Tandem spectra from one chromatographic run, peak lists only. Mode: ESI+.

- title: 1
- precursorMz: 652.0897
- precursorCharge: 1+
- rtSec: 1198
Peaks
111.0426/3
115.0738/44
125.0577/4
143.0682/100
171.0627/24
184.0712/3
271.9551/2
303.2349/2
400.9879/2
547.0482/8
END

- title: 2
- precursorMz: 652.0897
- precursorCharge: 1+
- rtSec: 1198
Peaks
143.0042/2
170.9755/12
634.4462/11
635.0846/100
END

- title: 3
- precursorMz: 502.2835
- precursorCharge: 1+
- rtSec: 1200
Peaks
120.9644/48
145.9957/5
164.0060/60
194.9997/3
339.2843/100
361.2660/12
459.2415/77
502.2808/8
END

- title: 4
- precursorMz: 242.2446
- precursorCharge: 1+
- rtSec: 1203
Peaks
136.0782/3
142.1275/9
144.1766/3
171.1734/3
199.0008/3
200.0615/16
200.9332/8
206.1329/16
210.0970/5
224.1999/100
225.1300/43
END

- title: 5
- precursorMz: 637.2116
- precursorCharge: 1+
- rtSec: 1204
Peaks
91.9909/3
100.8958/3
113.0585/18
114.0617/4
173.1174/3
174.8202/3
184.0704/15
208.1642/3
250.8978/3
269.9139/4
310.2655/4
315.7356/3
322.3846/3
337.0179/5
370.9292/3
376.8940/3
393.0812/10
395.1628/4
424.9481/3
427.2741/7
462.4934/3
463.2988/10
491.3297/7
516.7234/4
525.1718/36
581.2346/100
END

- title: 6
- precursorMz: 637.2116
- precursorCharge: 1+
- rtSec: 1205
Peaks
184.0948/2
365.2997/3
390.8035/2
427.3531/3
463.3838/3
477.3831/3
491.4025/8
518.5826/3
522.9615/3
525.2303/6
565.1886/3
577.4331/3
579.2390/3
581.2980/100
585.4005/2
594.3115/3
618.4090/2
619.6202/12
620.6086/7
END

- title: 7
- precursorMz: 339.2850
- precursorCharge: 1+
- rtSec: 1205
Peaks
93.0687/4
95.0844/13
97.0636/2
97.1000/10
99.0791/1
107.0841/4
109.0998/10
111.0791/3
111.1154/5
121.0996/12
123.1153/4
125.0944/2
125.1306/1
135.1149/11
137.1306/2
139.1099/3
149.1304/7
151.1461/2
153.1253/2
163.1459/4
165.1616/2
167.1405/1
177.1612/2
191.1768/1
205.1921/1
247.2386/5
265.2489/6
339.2846/100
END

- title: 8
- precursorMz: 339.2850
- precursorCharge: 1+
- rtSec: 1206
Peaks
81.0852/4
95.1135/5
99.0932/7
107.1214/7
109.0880/10
111.0586/5
121.0896/12
123.0892/8
125.1346/7
135.1493/11
149.1870/5
153.1516/4
163.1808/8
177.2026/6
205.1760/9
237.2315/5
247.3026/20
251.2251/5
261.2664/5
265.2332/100
275.2120/3
279.2250/5
283.3177/3
293.2695/8
303.2716/7
307.1438/3
321.2225/74
322.3346/15
END

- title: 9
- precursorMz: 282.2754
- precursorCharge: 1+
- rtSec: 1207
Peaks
85.9941/3
94.9859/5
109.0714/4
121.0149/9
135.0392/5
151.1820/3
163.1164/2
180.0777/4
198.1936/3
208.9288/4
211.2249/21
212.2371/4
222.1984/4
247.2994/22
252.2076/83
253.2646/2
254.1808/2
264.2920/100
265.2408/64
END

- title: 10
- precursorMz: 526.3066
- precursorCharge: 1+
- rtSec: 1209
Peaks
327.1692/27
341.2713/30
421.2394/5
465.3477/3
483.2996/4
508.3016/100
509.3751/42
526.3057/5
END

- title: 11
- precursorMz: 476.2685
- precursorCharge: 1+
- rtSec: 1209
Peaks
120.9644/11
145.9955/3
176.9895/3
194.9997/11
313.2689/38
353.2614/6
415.2156/16
433.2258/100
END

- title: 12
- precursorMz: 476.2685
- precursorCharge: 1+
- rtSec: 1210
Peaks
341.2794/2
379.2157/4
415.1962/100
416.1319/5
418.3768/3
420.2029/4
433.2377/76
458.2035/18
459.2675/13
END

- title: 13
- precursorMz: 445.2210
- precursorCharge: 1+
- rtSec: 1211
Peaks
109.1363/4
155.0522/5
161.0579/4
175.1024/13
206.1382/3
207.1712/4
220.0692/5
225.0995/42
239.0412/100
240.0005/3
271.2980/4
281.0921/20
305.1614/3
325.2881/8
331.2491/4
335.2383/4
337.2696/35
341.1013/3
342.3282/4
387.3072/3
389.1680/10
391.3784/3
403.0648/5
409.1300/7
427.4402/38
428.3708/6
429.1449/16
436.7388/7
END

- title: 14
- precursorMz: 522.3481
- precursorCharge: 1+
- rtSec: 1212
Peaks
104.1058/50
184.0708/100
258.1066/3
339.2851/3
504.3375/9
522.3477/19
END

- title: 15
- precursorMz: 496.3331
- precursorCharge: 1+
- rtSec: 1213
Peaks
104.1056/54
184.0705/100
258.1064/2
267.1593/4
268.1626/4
285.1695/6
286.1729/5
313.2691/3
478.3220/9
496.3321/21
END

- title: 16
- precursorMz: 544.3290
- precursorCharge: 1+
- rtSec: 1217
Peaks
104.1057/54
146.9797/12
339.2843/6
485.2568/100
544.3289/8
END

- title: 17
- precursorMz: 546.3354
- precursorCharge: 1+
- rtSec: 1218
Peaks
104.1056/46
105.1088/15
146.9795/14
147.9830/2
148.9836/2
184.0703/4
340.2875/2
341.2906/6
486.2603/21
487.2624/100
546.3340/9
END

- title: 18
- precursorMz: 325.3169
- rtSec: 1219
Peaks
105.0320/1
105.0684/1
233.1611/1
265.9848/1
285.1688/1
325.3166/100
END

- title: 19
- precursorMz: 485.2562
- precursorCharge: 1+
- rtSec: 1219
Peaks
146.9796/28
176.9895/1
339.2843/18
361.2657/1
441.2311/3
485.2560/100
END

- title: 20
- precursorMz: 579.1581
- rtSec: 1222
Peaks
216.9790/9
279.0037/9
309.0878/9
327.0297/9
335.1546/16
367.2928/5
373.0381/14
391.0464/58
392.2077/5
433.2838/9
441.3741/7
465.1201/67
467.0356/40
494.4161/5
517.2349/5
518.6570/9
519.3800/25
520.4080/10
521.3661/12
523.0902/100
523.9435/13
535.5022/5
547.4020/5
549.1941/30
560.4443/22
561.3572/42
562.3883/15
570.2193/7
END

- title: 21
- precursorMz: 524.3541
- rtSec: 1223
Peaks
104.1056/55
105.1088/19
184.0704/100
185.0740/41
186.0747/25
274.1792/2
506.3431/15
524.3531/63
END

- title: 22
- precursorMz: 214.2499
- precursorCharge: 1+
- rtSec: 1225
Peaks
113.0952/3
114.1277/11
154.1343/3
156.1459/19
157.9909/100
159.0871/3
161.0169/9
169.1672/6
172.1151/11
172.9526/6
186.2226/14
196.1215/39
197.1817/17
END

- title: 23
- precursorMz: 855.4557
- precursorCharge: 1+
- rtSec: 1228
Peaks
500.1261/10
524.3757/6
533.2969/5
573.5950/7
599.5197/16
614.1300/9
616.6223/7
627.5521/6
657.6383/7
670.2856/46
706.7585/5
708.2842/5
709.4897/5
726.3684/100
741.2847/7
752.4143/7
768.5763/14
771.5492/5
781.6069/14
784.0522/5
784.7899/4
795.6213/18
796.6473/13
812.8151/6
823.5480/7
837.7200/7
838.7593/21
839.5016/6
END

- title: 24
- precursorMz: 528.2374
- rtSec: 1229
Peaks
95.0477/12
95.0841/6
97.0998/91
104.1056/37
106.0484/9
107.0473/5
111.1152/100
122.0695/19
123.1160/4
125.1305/56
133.0836/13
134.0873/4
139.1463/20
191.1398/5
193.1918/7
195.2076/46
201.1089/35
283.2586/40
290.2431/5
328.1972/6
343.3108/6
353.2078/6
387.2843/7
407.2705/5
469.2841/36
472.2022/10
485.2487/8
528.2310/12
END

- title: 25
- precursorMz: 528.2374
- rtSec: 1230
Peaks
125.1505/3
139.1174/4
195.1347/45
201.1458/3
255.1114/2
269.1213/5
283.1154/8
297.1786/5
327.3798/2
328.2945/2
329.2337/2
353.1720/100
387.4180/2
447.2051/2
467.2187/2
469.3426/5
472.3589/2
510.4258/28
511.2878/60
END

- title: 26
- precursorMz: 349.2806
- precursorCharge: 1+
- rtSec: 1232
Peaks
98.0074/7
138.0884/3
150.1078/4
168.1131/4
182.2106/2
222.2099/3
234.2195/4
236.1588/8
249.2004/6
250.1159/14
252.1355/100
331.3000/13
END

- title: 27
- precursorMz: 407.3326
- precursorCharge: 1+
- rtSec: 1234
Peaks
179.0709/4
196.9375/3
217.1562/4
219.1795/3
239.2034/13
252.1355/6
261.2206/8
266.2917/4
282.8253/5
291.1766/8
308.3097/4
309.3195/8
335.3509/5
347.3301/31
348.2104/7
349.1513/19
351.2585/42
354.1706/9
355.8434/9
362.3686/15
363.2115/15
364.3358/5
365.2177/18
379.3809/4
387.4038/4
389.2458/100
390.2812/9
398.7534/4
END

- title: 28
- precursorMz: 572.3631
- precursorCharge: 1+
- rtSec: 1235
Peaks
104.1056/49
133.0841/2
184.0704/100
215.1243/41
258.1064/2
283.2588/46
554.3519/8
572.3689/15
END

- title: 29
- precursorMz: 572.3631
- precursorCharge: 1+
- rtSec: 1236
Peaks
184.0422/17
215.0708/17
283.2045/38
322.3522/3
485.3069/2
512.3654/3
513.3082/3
554.3717/100
555.4355/29
END

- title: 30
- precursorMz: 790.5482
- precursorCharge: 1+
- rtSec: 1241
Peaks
244.1176/2
330.0160/4
339.2886/2
465.0728/5
481.2936/2
490.4946/5
506.3584/6
507.9302/3
518.3284/5
526.3818/2
543.3008/2
548.1978/3
591.4827/21
605.5226/100
606.4926/6
692.3855/2
703.5403/5
705.4565/2
731.6486/3
732.6350/2
746.5906/3
760.6836/8
764.4689/5
772.4419/10
773.7306/19
782.2329/4
END

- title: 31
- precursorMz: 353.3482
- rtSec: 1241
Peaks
147.1145/1
159.0183/3
211.0486/2
215.0800/1
297.1202/1
353.3474/100
END

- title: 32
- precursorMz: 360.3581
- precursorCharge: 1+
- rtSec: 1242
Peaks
119.0841/78
240.2652/35
360.3579/100
END

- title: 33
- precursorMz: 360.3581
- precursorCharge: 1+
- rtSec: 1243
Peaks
119.0296/20
240.2314/55
342.3117/2
360.3588/100
END

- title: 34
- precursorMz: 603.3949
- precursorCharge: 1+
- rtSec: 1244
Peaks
465.4690/2
506.3189/4
518.4277/7
542.1827/9
543.3344/4
545.3262/100
567.3612/2
585.2949/10
586.2702/3
END

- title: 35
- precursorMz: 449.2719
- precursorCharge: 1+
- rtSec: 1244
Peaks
91.0533/5
97.0038/9
104.9907/3
117.0084/100
117.0683/6
147.0185/30
147.1162/4
149.0337/5
153.9933/3
159.0184/7
161.0934/3
165.0283/18
175.0124/6
179.0435/6
197.0546/5
211.0492/5
213.0040/7
215.0814/4
224.9737/6
243.0144/24
260.9880/3
273.1756/3
275.0194/18
334.4073/2
343.4003/2
353.1821/3
361.0910/4
393.1730/3
END

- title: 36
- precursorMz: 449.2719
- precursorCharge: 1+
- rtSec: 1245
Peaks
146.9969/5
165.1914/6
225.1663/6
232.0101/8
233.2489/5
240.9380/4
243.0691/100
258.1059/6
273.1222/11
275.0824/5
281.1903/5
290.0513/5
297.1232/5
299.1331/4
329.1205/7
345.4077/5
358.1826/4
375.3208/5
376.3120/9
389.2272/11
391.1647/8
393.0988/61
394.2055/9
417.1684/19
421.1959/8
431.3753/68
432.4464/24
444.0178/7
END

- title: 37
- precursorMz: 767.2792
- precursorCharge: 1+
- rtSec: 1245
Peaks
359.0416/3
399.0725/52
415.1033/24
417.0829/6
433.1135/100
443.1081/2
767.2788/83
END

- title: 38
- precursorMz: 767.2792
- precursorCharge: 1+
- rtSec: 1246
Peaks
399.0615/17
415.0921/57
433.1025/3
767.2844/100
END

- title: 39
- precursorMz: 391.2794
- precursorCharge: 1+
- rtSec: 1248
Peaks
95.0843/13
97.0998/3
109.0998/9
111.1153/5
123.1152/6
137.1307/4
148.9881/7
149.0212/79
166.9986/10
167.0314/6
175.0127/2
181.0234/100
211.2024/10
END

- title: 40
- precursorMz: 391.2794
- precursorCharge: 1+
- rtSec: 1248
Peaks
148.9691/55
167.0088/18
180.9887/56
182.0976/4
211.2140/16
261.0349/18
279.1241/100
331.1539/3
333.1741/2
335.2982/5
363.3599/2
373.2563/15
END

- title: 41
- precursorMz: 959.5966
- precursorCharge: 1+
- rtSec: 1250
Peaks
339.2265/10
462.2919/21
480.2661/100
941.5741/2
END

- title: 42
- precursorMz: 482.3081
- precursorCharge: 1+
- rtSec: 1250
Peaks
104.1057/100
124.9980/4
133.0842/7
169.0447/2
184.0706/21
283.1723/2
339.2847/6
340.2887/4
341.2911/20
END

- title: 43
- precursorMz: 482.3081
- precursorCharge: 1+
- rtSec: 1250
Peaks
104.0861/3
283.1724/8
339.3331/5
340.2898/5
341.2886/21
421.2808/3
462.3227/5
463.3988/2
464.3179/100
465.3490/22
END

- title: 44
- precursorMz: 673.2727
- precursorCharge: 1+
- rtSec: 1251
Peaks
147.1146/4
175.0128/3
198.9889/30
239.0429/7
275.0193/11
331.0812/70
349.0912/7
387.1431/27
449.0250/8
505.0863/53
561.1481/100
617.2096/22
END

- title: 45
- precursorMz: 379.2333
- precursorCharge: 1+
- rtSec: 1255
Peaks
108.9824/3
137.0311/5
145.1028/3
153.0772/4
177.1307/4
183.2031/6
186.9937/7
195.1172/14
209.0960/4
250.2510/39
256.1209/8
257.2545/13
265.0836/3
275.2248/4
283.1876/3
297.1786/4
303.1832/16
305.3103/7
321.2737/5
322.1769/6
331.3453/7
333.2862/7
337.2714/6
343.2587/12
344.2365/3
354.9279/4
361.2536/95
362.2345/100
END

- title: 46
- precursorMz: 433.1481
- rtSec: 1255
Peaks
98.9829/12
147.1147/5
159.0781/1
161.1303/1
163.0131/1
189.1609/1
208.9501/3
210.9470/4
212.9437/1
215.1397/2
222.9737/1
223.0484/2
226.9831/1
244.9938/10
271.2014/2
279.1104/3
320.9155/1
321.0242/6
377.0862/9
433.1476/100
END

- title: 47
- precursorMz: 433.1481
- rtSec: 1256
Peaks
187.1177/2
210.9896/2
215.0547/10
222.9727/9
244.9405/13
271.1873/6
279.1489/28
320.9648/61
322.9132/21
335.1374/35
377.0675/100
415.2912/5
END

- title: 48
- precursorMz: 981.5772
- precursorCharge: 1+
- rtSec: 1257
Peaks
95.9866/2
120.9649/2
139.0185/2
227.9780/2
274.9543/3
299.9862/4
317.9943/4
326.0164/2
330.9781/4
339.2838/20
347.1902/2
441.2298/19
459.2411/100
502.2815/36
528.1838/2
539.1932/17
557.2039/3
564.2228/12
577.2127/3
582.2354/16
595.2167/27
613.2380/5
827.0881/2
859.4604/47
877.4730/13
900.8430/2
END

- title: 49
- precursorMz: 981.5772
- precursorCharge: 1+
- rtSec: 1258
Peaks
441.3885/4
459.3159/7
502.3136/100
503.2189/2
859.5322/22
902.7061/2
920.6307/62
921.8057/3
938.5598/3
963.7568/5
END

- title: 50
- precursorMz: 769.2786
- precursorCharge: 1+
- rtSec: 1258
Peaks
216.9471/3
361.0394/4
371.0605/2
399.0718/7
400.0754/9
401.0704/100
417.1016/13
419.0803/11
433.1119/2
434.1167/4
435.1113/46
769.2767/6
END

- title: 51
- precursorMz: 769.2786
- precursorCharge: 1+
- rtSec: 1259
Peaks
399.1985/1
400.0962/2
401.0415/14
415.1026/3
416.2906/7
417.0813/44
435.1267/2
709.5697/2
710.5869/1
751.3477/1
769.2697/100
END

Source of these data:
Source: Homo sapiens
Acquired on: LTQ Orbitrap Velos
Extract: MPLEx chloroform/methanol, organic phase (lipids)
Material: cultured lung cells, lipid extract
Time: 12 h
Strain: Calu-3
Treatment: mock infection
Method: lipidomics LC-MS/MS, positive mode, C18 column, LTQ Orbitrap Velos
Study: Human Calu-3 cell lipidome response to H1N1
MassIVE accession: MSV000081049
